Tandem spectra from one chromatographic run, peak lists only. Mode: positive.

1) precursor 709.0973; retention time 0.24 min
88.076	21
365.105	15
622.029	100
623.032	13

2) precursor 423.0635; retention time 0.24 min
135.001	5
185.040	5
203.053	15
365.105	100
366.110	13

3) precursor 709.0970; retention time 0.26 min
88.075	16
365.105	7
622.029	100
623.032	14

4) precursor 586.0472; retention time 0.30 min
80.947	6
347.095	6
365.106	35
366.109	5
413.973	8
455.990	9
475.995	11
527.156	24
540.012	5
558.016	100
559.018	16
586.048	47

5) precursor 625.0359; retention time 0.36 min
477.990	4
540.006	12
622.029	100
623.032	19

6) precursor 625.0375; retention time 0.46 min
477.990	5
540.006	12
558.016	4
622.029	100
623.032	19

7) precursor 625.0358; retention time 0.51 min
477.989	5
540.006	12
622.029	100
623.031	19

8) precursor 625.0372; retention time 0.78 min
477.990	4
540.007	12
622.029	100
623.032	18

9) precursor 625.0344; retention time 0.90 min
477.989	5
540.006	12
622.029	100
623.032	19

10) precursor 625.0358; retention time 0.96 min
477.990	4
540.006	11
622.029	100
623.031	20

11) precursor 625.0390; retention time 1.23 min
477.990	5
540.006	11
622.029	100
623.032	20

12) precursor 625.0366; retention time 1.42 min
477.989	4
540.005	12
622.028	100
623.032	20

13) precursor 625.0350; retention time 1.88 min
477.990	5
540.006	12
622.028	100
623.031	20

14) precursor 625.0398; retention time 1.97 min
477.989	4
540.006	11
622.029	100
623.031	18

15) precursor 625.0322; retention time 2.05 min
477.989	4
540.006	12
622.029	100
623.032	19

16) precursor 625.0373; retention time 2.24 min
477.990	5
540.006	12
622.029	100
623.032	20

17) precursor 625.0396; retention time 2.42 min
477.989	4
540.006	12
622.029	100
623.032	19

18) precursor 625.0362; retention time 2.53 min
477.989	5
540.006	12
622.029	100
623.032	19

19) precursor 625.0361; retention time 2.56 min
477.989	5
540.006	11
622.029	100
623.031	19

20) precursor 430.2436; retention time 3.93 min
99.045	11
102.090	6
115.040	19
123.117	20
159.063	35
165.992	5
176.093	6
197.076	7
209.078	9
216.123	100
217.127	17
225.042	5

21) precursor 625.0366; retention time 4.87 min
477.989	4
540.006	11
622.029	100
623.031	19

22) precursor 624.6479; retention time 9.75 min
312.326	18
477.991	5
540.006	12
622.029	100
623.031	18

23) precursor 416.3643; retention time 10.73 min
123.042	5
123.080	9
150.067	22
151.075	100
152.080	18
164.084	6
177.089	7
191.106	21
416.363	25

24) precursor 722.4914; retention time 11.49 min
439.203	15
440.207	5
495.267	81
496.269	27
497.272	4
551.329	100
552.332	35
553.334	7
607.391	95
608.394	40
609.397	8
663.454	68
664.457	30
665.462	8
685.435	23
686.439	5

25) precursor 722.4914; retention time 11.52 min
439.204	13
495.266	79
496.270	25
497.272	5
551.328	100
552.332	34
553.335	7
607.391	88
608.394	36
609.396	8
663.454	59
664.457	28
665.459	6
685.436	20

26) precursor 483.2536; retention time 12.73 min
123.042	100
137.057	42
163.073	21
164.081	21
177.087	18
179.068	33
179.104	24
181.084	45
183.065	19
193.084	32
195.097	42
197.078	26
207.099	19
209.079	65
221.114	46
223.094	26
235.127	27
237.109	76
251.123	24
265.104	18
267.119	26
279.156	21
291.155	19
293.173	18
295.149	29
351.179	19
481.241	26
483.248	25

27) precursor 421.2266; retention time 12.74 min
121.061	21
123.041	44
137.056	22
146.982	19
177.087	21
179.066	16
181.083	16
191.066	13
193.082	19
195.099	12
221.055	13
221.116	17
223.095	23
237.109	38
249.109	19
251.123	19
277.144	21
293.136	18
307.152	15
321.144	37
347.254	13
349.161	17
365.155	13
365.196	13
419.241	16
419.274	43
419.312	30
421.222	100

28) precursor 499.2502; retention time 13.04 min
121.062	38
123.041	100
137.057	66
163.072	23
177.089	31
179.069	47
179.106	20
181.083	64
193.083	48
195.098	39
197.076	34
209.080	47
221.115	38
223.093	36
235.129	34
237.108	67
249.110	18
251.123	30
253.103	42
255.116	31
267.119	29
283.117	19
295.152	44
309.128	20
367.172	18
497.233	18
497.272	30
499.251	35

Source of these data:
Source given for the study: food metagenome
Instrument: maXis
Preparation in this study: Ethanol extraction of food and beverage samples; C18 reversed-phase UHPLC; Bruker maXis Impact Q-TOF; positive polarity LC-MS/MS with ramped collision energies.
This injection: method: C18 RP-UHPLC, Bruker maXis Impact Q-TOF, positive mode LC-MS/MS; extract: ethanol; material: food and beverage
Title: Global Foodomics dataset 3500
